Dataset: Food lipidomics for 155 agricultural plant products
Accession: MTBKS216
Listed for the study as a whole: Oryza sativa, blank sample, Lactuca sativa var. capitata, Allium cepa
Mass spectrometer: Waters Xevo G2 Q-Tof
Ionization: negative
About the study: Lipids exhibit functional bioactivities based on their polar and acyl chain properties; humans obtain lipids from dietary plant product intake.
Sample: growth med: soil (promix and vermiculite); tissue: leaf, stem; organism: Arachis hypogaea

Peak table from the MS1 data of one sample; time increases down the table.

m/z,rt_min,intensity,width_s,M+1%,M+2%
132.8675,14.33,3.3e2,2,-,-
142.8872,14.34,6.1e2,2,-,-
303.9365,14.34,2.2e2,2,-,-
256.9580,14.35,2.3e2,4,-,-
199.8043,14.35,4.8e2,3,-,-
278.7343,14.35,4.7e2,1,-,-
180.9231,14.35,3.6e2,2,-,-
136.0518,14.36,3.5e2,1,-,-
148.0526,14.36,2.0e2,3,-,-
141.8673,14.37,3.9e2,2,-,-
160.8450,14.37,3.1e2,3,-,-
263.8894,14.37,2.6e2,2,-,-
187.8593,14.37,2.1e2,2,-,-
106.0361,14.37,2.1e2,2,-,-
322.7163,14.37,6.7e2,4,-,-
137.0072,14.37,3.8e2,3,-,-
206.9704,14.37,2.8e2,2,-,-
261.8966,14.38,5.1e2,2,-,-
162.8387,14.39,3.6e2,2,-,-
144.8846,14.39,3.4e2,5,-,-
136.8640,14.39,3.3e2,3,-,-
100.9312,14.39,4.0e2,1,-,-
303.9401,14.40,3.2e2,4,-,-
134.8678,14.40,5.5e2,2,-,-
180.9262,14.40,2.8e2,5,-,-
197.8095,14.40,7.1e2,8,-,-
143.8662,14.40,3.5e2,3,-,-
125.8731,14.40,2.1e2,3,-,-
178.9768,14.41,2.9e2,3,-,-
223.8409,14.42,4.2e2,1,-,-
187.8641,14.42,3.1e2,3,-,-
197.8056,14.45,5.6e2,4,-,-
127.8723,14.45,3.3e2,3,-,-
256.9601,14.45,2.2e2,2,-,-
187.8686,14.46,3.0e2,3,-,-
255.8263,14.47,3.6e2,2,-,-
320.7193,14.48,4.2e2,2,-,-
322.7103,14.48,4.1e2,2,-,-
